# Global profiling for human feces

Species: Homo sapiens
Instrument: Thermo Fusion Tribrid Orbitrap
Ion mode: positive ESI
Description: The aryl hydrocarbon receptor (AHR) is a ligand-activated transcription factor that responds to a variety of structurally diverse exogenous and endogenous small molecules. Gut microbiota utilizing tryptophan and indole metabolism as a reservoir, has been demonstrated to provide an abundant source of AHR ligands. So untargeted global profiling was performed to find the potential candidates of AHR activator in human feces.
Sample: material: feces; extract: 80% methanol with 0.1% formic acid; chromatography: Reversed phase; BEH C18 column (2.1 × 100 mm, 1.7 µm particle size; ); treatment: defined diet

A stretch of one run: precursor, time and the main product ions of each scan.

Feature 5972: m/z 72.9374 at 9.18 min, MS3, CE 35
dominant, > 30 %: 55.1653 55.9339 72.9373.

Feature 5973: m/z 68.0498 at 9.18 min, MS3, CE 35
dominant, > 30 %: 50.7020 52.3319 57.8696 59.7546 61.2840 63.6842 64.2305 65.6194 66.4152.

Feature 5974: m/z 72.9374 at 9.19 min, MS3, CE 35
intermediate, 10–30 %: 50.3482 50.8595 53.4576 53.5462 54.9793 56.5400 58.3819 60.5986 62.8341 70.3181 71.0764. dominant, > 30 %: 72.9375.

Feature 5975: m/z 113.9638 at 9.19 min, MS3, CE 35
intermediate, 10–30 %: 53.8645 59.1866 63.1441. dominant, > 30 %: 72.9371.

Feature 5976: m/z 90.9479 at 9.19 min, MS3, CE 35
dominant, > 30 %: 64.0708 72.9373.

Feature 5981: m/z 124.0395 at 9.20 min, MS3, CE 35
minor, ≤ 10 %: 53.0388 54.5770. intermediate, 10–30 %: 78.0338 96.0450. dominant, > 30 %: 80.0497 124.0395.

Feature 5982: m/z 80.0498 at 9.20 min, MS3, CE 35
intermediate, 10–30 %: 53.0387. dominant, > 30 %: 80.0497.

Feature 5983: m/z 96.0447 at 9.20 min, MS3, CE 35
intermediate, 10–30 %: 68.0498 78.0340. dominant, > 30 %: 96.0445.

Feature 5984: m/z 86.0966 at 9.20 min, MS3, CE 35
dominant, > 30 %: 50.7629 51.4214 53.5637 56.0869 56.8854 64.9079 66.0401 67.5764 72.9317 74.7407 74.8416 75.0049 83.4375 84.2973.

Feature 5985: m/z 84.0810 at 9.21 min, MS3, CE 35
dominant, > 30 %: 50.1174 54.6430 59.8959 61.4073 64.2447 65.0269 69.2335 70.9274 71.2886 71.3340 74.2937 74.8334 81.6637 81.7901.

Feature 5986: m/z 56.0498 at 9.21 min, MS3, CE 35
dominant, > 30 %: 50.3404 51.7515 51.8786 52.3284 52.6938 52.7005 53.4199 54.1037.

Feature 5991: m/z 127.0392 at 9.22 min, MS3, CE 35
minor, ≤ 10 %: 53.0390 55.0694 62.2202 77.6866 95.9857 109.0290 117.2056. dominant, > 30 %: 127.0392.

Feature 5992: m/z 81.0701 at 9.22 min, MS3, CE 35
dominant, > 30 %: 53.0389 72.1336 79.0540 81.0700.

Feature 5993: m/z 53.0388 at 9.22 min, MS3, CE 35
dominant, > 30 %: 51.7842 52.9703 53.0383.

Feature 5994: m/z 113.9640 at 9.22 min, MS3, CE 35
intermediate, 10–30 %: 53.8748 56.3495 56.7608 57.2655 58.4547 61.9434 66.4735 71.4370 81.4832 82.5478 83.0150 88.0661 89.6970. dominant, > 30 %: 72.9373.

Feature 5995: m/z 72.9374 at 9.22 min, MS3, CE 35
dominant, > 30 %: 55.9351 72.9375.

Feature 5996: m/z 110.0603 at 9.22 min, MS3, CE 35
dominant, > 30 %: 50.8038 58.0762 61.2040 110.0600.

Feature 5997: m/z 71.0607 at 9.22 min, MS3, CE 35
intermediate, 10–30 %: 52.7103. dominant, > 30 %: 55.0295 56.0373 71.0607.

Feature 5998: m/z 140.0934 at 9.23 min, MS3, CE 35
dominant, > 30 %: 70.0402 71.0611 140.0928.

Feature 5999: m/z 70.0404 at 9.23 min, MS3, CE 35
dominant, > 30 %: 50.2962 52.6237.

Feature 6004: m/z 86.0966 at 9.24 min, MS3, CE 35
intermediate, 10–30 %: 69.0701. dominant, > 30 %: 86.0966.

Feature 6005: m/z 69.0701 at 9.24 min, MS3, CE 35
dominant, > 30 %: 51.0235 51.1317 53.4706 53.8429 54.0720 60.1512 61.3054 62.3591 64.6644.

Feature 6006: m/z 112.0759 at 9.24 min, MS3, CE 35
minor, ≤ 10 %: 50.6953. dominant, > 30 %: 56.0136 69.0700.

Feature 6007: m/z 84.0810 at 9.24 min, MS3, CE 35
minor, ≤ 10 %: 55.0546 66.6297 67.0546 82.0655. dominant, > 30 %: 56.0497 84.0810.

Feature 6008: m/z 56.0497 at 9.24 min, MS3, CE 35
dominant, > 30 %: 52.3424 54.0895 54.3280.

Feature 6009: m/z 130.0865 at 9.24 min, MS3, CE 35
dominant, > 30 %: 128.1254.

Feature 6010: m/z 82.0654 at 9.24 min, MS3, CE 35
dominant, > 30 %: 50.7435 55.0547.

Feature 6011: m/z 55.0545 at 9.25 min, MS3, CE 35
dominant, > 30 %: 50.6129 51.0578 52.2721 52.5077.

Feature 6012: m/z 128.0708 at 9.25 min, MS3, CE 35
dominant, > 30 %: 84.0535.

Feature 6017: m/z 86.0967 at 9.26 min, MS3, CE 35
minor, ≤ 10 %: 56.1292. intermediate, 10–30 %: 69.0702. dominant, > 30 %: 86.0967.

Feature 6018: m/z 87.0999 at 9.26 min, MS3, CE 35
intermediate, 10–30 %: 52.5687 58.8289. dominant, > 30 %: 87.0999.

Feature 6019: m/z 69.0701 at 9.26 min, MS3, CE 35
dominant, > 30 %: 51.8443 60.3875.

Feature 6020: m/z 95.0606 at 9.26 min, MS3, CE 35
minor, ≤ 10 %: 56.8489 59.0008 88.9194. intermediate, 10–30 %: 54.0343 68.0499 69.6757. dominant, > 30 %: 95.0603.

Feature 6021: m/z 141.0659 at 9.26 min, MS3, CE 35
dominant, > 30 %: 52.9368 70.6253 95.0608 96.0685 98.5793 110.1969 141.0654.

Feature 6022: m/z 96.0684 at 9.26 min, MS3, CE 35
dominant, > 30 %: 54.0341 66.8312 68.0499 81.0451 89.6250 96.0687.

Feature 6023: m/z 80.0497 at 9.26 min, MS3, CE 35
minor, ≤ 10 %: 52.3269 52.7307 63.5950. intermediate, 10–30 %: 53.0387. dominant, > 30 %: 80.0496.

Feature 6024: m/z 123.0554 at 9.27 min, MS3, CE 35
dominant, > 30 %: 80.0494 123.0567.

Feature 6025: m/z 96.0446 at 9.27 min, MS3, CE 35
dominant, > 30 %: 58.9211 78.0345 96.0447.

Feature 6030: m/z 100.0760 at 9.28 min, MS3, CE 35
minor, ≤ 10 %: 61.0700 67.1003 67.9547 82.0654. dominant, > 30 %: 56.0499 100.0760.

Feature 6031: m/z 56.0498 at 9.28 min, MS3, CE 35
intermediate, 10–30 %: 50.2417 50.9175 51.8926 52.7885. dominant, > 30 %: 56.0499.

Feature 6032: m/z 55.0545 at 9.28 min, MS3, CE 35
dominant, > 30 %: 50.0396 51.1445 52.5159 53.1737.

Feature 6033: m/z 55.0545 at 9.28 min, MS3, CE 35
dominant, > 30 %: 52.1246.

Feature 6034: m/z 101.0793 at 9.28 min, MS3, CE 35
dominant, > 30 %: 51.3821 53.7148 59.5157 59.5342 61.3808 61.9234 67.5226 68.6804 70.3901 73.5175 85.1236 85.8682 88.2708 95.1038.

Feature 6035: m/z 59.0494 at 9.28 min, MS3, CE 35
dominant, > 30 %: 51.1752 51.6918 52.4438 52.8017 54.0696 54.1109 55.8245.

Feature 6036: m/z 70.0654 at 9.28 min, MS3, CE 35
minor, ≤ 10 %: 50.2017 50.8826 51.0984 54.0826 54.6519 55.1178 58.3467 59.5349 60.8651 62.4696 67.1707. dominant, > 30 %: 70.0653.

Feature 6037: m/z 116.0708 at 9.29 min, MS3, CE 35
dominant, > 30 %: 58.3258 66.0125 106.5397.

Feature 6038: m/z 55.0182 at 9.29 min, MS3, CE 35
dominant, > 30 %: 50.6841 51.2421 52.4507.

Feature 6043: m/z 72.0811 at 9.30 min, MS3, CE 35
minor, ≤ 10 %: 70.2589. intermediate, 10–30 %: 55.0547 56.0500 57.0576 70.0655. dominant, > 30 %: 72.0810.

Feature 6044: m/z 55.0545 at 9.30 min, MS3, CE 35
dominant, > 30 %: 54.5197 54.7955.

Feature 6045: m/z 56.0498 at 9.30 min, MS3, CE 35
dominant, > 30 %: 50.9500 56.0499.

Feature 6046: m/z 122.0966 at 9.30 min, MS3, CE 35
minor, ≤ 10 %: 53.0389 58.9886 74.0613 81.0704 94.0660 105.0703 106.0657 120.0815. intermediate, 10–30 %: 79.0544. dominant, > 30 %: 107.0732 122.0966.

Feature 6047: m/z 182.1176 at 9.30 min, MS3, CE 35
minor, ≤ 10 %: 93.6191 105.0696 108.0806 109.0889 110.0974 119.0851 136.1138 164.1083. intermediate, 10–30 %: 55.0183 178.2822 182.1182. dominant, > 30 %: 122.0967.

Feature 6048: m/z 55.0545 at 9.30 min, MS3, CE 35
dominant, > 30 %: 50.4717 50.9059 51.2672.

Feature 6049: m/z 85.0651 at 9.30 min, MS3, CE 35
dominant, > 30 %: 50.1939 54.3816 54.5736 54.6339 54.7053 54.8679 56.1158 56.1472 68.2767 68.4648 70.1293 70.9736 77.9242 78.6473.

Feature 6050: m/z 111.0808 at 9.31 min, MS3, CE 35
dominant, > 30 %: 54.2709 55.0183 65.0290 83.2257.

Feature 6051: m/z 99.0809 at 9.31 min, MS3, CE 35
dominant, > 30 %: 51.2345 52.7121 56.1617 56.1938 58.4954 59.6534 64.6587 68.2288 72.9959 74.5204 81.6053 88.9106 88.9570 89.1646.

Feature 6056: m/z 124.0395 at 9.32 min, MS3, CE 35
minor, ≤ 10 %: 76.4483 96.0446 103.2781. dominant, > 30 %: 78.0342 80.0498 124.0392.

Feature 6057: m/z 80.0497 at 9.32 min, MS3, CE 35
intermediate, 10–30 %: 53.0388. dominant, > 30 %: 80.0497.

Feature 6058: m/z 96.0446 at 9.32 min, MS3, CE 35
minor, ≤ 10 %: 54.6662 68.0494. intermediate, 10–30 %: 78.0344. dominant, > 30 %: 96.0445.

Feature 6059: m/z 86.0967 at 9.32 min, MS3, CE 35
dominant, > 30 %: 55.7656 71.3796.

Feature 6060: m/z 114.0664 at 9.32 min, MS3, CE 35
dominant, > 30 %: 51.2771 52.5101 53.1462 57.0942 59.0499 63.7819 63.9524 68.8395 72.9933 92.7600 95.9017 97.6987 102.0593 107.7219.

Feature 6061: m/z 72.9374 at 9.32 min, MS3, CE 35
dominant, > 30 %: 57.1789 72.9374.

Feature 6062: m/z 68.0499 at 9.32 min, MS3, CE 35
dominant, > 30 %: 52.5479.

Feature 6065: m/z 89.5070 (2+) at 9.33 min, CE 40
minor, ≤ 10 %: 50.7467 59.8467 108.9590 131.8224 178.2871. intermediate, 10–30 %: 55.9348 72.0448 72.0810 77.9990 87.0043 99.9486 178.2727. dominant, > 30 %: 72.9375 113.9638.

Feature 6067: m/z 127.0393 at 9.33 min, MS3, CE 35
minor, ≤ 10 %: 53.0391 58.9385 61.8027 89.9807 92.7169 109.0285. dominant, > 30 %: 127.0390.

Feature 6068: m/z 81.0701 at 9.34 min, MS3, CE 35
dominant, > 30 %: 53.0387 55.8730 79.0549 81.0705.

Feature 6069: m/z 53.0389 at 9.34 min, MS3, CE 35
dominant, > 30 %: 52.4230 53.0391.

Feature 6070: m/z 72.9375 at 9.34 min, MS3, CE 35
dominant, > 30 %: 61.0668 72.9375.

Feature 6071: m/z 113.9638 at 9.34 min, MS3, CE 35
intermediate, 10–30 %: 71.3275 103.1789 105.0283. dominant, > 30 %: 72.9372.

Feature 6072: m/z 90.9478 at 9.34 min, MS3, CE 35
dominant, > 30 %: 72.9382.

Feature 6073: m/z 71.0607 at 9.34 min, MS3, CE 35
intermediate, 10–30 %: 55.0294. dominant, > 30 %: 56.0373 71.0608.

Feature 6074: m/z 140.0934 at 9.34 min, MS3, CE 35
dominant, > 30 %: 61.2263 71.0610 123.8480 140.0936.

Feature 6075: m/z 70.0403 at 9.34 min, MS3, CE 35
dominant, > 30 %: 57.4222 65.7033.

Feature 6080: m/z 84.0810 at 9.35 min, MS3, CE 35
minor, ≤ 10 %: 51.9997 55.0547 59.8471 61.9319 82.0651 82.2485. dominant, > 30 %: 56.0497 84.0809.

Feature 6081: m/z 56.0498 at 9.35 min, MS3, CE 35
dominant, > 30 %: 50.7818 51.5469 52.6217 52.7462 53.1382 53.3297 54.4654.

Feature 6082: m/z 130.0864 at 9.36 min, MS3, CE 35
dominant, > 30 %: 57.8171 104.5838 117.8508.

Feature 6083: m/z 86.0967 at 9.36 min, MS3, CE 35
dominant, > 30 %: 54.2444 54.5443 54.7641 55.0436 61.0394 62.7085 63.0569 64.1417 71.7959 72.7334 75.2174 78.2634 82.0669 83.7666.

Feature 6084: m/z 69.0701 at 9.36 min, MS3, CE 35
dominant, > 30 %: 50.4645 51.3018 52.0568 53.9278 55.3883 59.7654 60.9533 61.0561 61.2053 61.3011 62.7094 65.0305 66.1450 66.4547.

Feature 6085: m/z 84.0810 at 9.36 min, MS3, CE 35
dominant, > 30 %: 57.8163.

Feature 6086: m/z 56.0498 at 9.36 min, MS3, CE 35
dominant, > 30 %: 51.0083 51.7738 51.8395 52.0331 53.8262.

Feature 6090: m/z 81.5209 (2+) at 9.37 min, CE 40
minor, ≤ 10 %: 66.4334 70.0131 79.0181 84.6512 123.0311 126.5827 128.4627 140.4922 153.9605. intermediate, 10–30 %: 53.0388 67.5101 79.0547. dominant, > 30 %: 56.9651 58.5049.

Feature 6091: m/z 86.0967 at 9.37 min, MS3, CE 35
intermediate, 10–30 %: 66.3295 69.0701. dominant, > 30 %: 86.0971.

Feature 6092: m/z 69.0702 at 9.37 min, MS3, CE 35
dominant, > 30 %: 50.5497 52.1147 52.7473 54.2884 54.8537 56.1257 56.6827 57.4825 57.5811 59.1777 60.0479 61.7614 63.3487 67.5559.

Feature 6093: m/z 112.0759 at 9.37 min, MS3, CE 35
dominant, > 30 %: 74.0039 89.2057.

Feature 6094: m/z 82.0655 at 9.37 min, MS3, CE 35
dominant, > 30 %: 55.0546 68.0294.

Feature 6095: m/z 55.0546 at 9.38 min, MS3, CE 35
dominant, > 30 %: 50.3482 52.8522.

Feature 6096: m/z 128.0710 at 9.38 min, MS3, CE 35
dominant, > 30 %: 51.3366 54.7464 55.3155 55.9352 57.2561 67.6262 83.3366 92.6041 102.6242 104.3064 109.0578 113.9628 116.1525 125.1918.

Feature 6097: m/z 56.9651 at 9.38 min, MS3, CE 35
intermediate, 10–30 %: 53.5527 54.5686. dominant, > 30 %: 56.9650.

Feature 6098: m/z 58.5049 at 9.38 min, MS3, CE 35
dominant, > 30 %: 51.3472 51.6926 55.3798 55.5118 56.6065.

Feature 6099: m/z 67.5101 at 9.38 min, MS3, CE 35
dominant, > 30 %: 51.3049 51.4293 56.7984 58.5173 59.0395 59.5045 59.9542 60.2176 61.8276 61.8619 62.1202 62.8236.

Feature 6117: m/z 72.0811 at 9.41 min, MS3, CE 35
intermediate, 10–30 %: 55.0547 56.0499 57.0577 70.0655. dominant, > 30 %: 72.0811.
